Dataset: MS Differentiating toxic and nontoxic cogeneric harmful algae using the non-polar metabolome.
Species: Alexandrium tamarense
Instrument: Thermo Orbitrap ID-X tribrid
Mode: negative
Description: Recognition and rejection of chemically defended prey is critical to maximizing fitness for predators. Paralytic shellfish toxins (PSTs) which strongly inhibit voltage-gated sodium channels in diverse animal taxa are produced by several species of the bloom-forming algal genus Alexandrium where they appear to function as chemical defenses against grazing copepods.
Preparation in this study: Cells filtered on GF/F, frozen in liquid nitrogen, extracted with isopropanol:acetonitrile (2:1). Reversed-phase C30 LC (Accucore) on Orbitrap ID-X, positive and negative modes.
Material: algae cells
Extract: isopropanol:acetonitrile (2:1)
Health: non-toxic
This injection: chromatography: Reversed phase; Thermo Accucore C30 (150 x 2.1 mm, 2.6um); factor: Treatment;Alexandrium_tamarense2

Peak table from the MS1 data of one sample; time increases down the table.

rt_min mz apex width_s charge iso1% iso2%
1.39 428.310 2.1e5 13 - - -
1.39 173.436 1.7e5 11 - - -
1.39 461.255 1.6e5 10 - - -
1.39 1037.536 1.5e5 4 - - -
1.39 273.187 1.4e5 6 - - -
1.40 536.345 6.1e5 9 1 32 -
1.40 455.302 5.0e5 28 - - -
1.40 329.270 1.7e5 13 - - -
1.41 833.403 6.9e5 8 1 38 -
1.41 1127.724 2.6e5 6 1 74 38
1.41 401.291 2.2e5 14 - - -
1.42 509.277 8.9e5 8 1 38 -
1.42 553.340 2.0e5 8 - - -
1.42 1019.559 1.6e5 6 - - -
1.43 427.307 7.6e5 28 - - -
1.43 293.213 7.0e5 7 1 24 -
1.43 1065.564 5.1e5 7 1 60 -
1.43 821.452 5.1e5 5 1 49 -
1.43 337.238 3.5e5 10 - - -
1.43 835.467 3.2e5 7 1 50 -
1.43 415.249 2.8e5 10 1 29 -
1.43 370.268 2.6e5 18 - - -
1.43 541.340 2.4e5 25 - - -
1.43 529.339 2.2e5 22 - - -
1.43 277.145 2.1e5 8 - - -
1.43 391.216 2.1e5 6 - - -
1.43 1255.648 1.3e5 4 1 88 -
1.44 291.197 5.4e5 9 1 22 -
1.44 495.334 3.6e5 43 - - -
1.44 365.269 2.1e5 9 - - -
1.44 229.181 1.8e5 8 - - -
1.44 831.457 1.5e5 6 - - -
1.44 1016.617 1.4e5 6 - - -
1.44 645.343 1.3e5 11 - - -
1.45 529.259 3.6e5 10 1 38 -
1.45 572.271 3.0e5 8 - - -
1.45 357.264 2.7e5 19 - - -
1.45 317.212 2.7e5 9 1 21 -
1.45 456.305 2.0e5 19 - - -
1.46 567.353 1.7e5 24 - - -
1.47 395.280 6.2e5 18 1 24 -
1.47 1067.580 4.3e5 3 1 62 -
1.47 558.327 3.9e5 9 1 37 -
1.47 173.435 1.9e5 14 - - -
1.47 505.258 1.7e5 9 - - -
1.48 735.336 2.7e5 7 - - -
1.48 469.237 1.6e5 20 - - -
1.48 535.206 1.5e5 11 - - -
1.49 838.486 1.9e5 7 - - -
1.49 833.473 1.7e5 4 - - -
1.49 508.314 2.0e5 9 - - -
1.49 478.272 1.6e5 5 - - -
1.50 425.291 5.9e5 41 - - -
1.50 612.953 3.7e5 10 - - -
1.50 813.353 2.7e5 10 - - -
1.50 477.323 1.9e5 9 - - -
1.50 415.307 1.6e5 12 - - -
1.50 1092.648 1.4e5 4 - - -
1.50 407.280 1.4e5 11 - - -
1.50 496.337 1.3e5 23 - - -
1.51 409.296 8.1e5 15 - - -
1.51 275.202 4.4e5 8 - - -
1.51 469.318 4.3e5 36 - - -
1.51 289.181 3.4e5 7 - - -
1.51 1257.664 2.6e5 4 1 57 -
1.51 533.209 2.5e5 11 - - -
1.51 699.359 2.4e5 8 - - -
1.51 1011.536 2.1e5 6 - - -
1.52 721.365 8.5e5 8 1 38 -
1.52 837.483 3.2e5 7 - - -
1.52 536.233 2.8e5 8 1 28 -
1.52 1206.702 1.5e5 3 1 58 -
1.52 543.355 1.5e5 22 - - -
1.52 821.473 1.4e5 5 - - -
1.53 1069.596 8.5e5 6 1 58 23
1.53 574.286 3.4e5 7 1 37 -
1.53 376.249 3.4e5 6 1 27 -
1.53 420.229 1.5e5 7 - - -
1.53 643.289 1.4e5 9 - - -
1.54 422.255 7.8e5 7 1 24 -
1.54 384.283 6.9e5 9 - - -
1.54 671.349 6.7e5 7 1 34 -
1.54 490.243 4.4e5 7 1 30 -
1.55 1018.632 8.1e5 6 1 50 17
1.55 544.745 3.8e5 6 - - -
1.55 1118.664 2.4e5 4 1 66 -
1.55 629.290 1.4e5 7 - - -
1.56 556.349 3.4e5 8 1 36 -
1.56 412.226 2.4e5 6 - - -
1.56 410.299 2.0e5 20 - - -
1.56 496.306 1.8e5 7 - - -
1.56 933.434 1.8e5 10 1 63 -
1.57 967.669 2.0e5 4 - - -
1.58 542.747 4.7e5 7 - - -
1.58 446.313 4.3e5 7 1 32 -
1.58 772.504 1.6e5 6 - - -
1.58 723.469 1.3e5 14 1 70 -
1.59 481.258 6.4e5 8 1 20 -
1.59 540.749 4.1e5 7 1 18 -
1.59 463.216 3.6e5 10 - - -
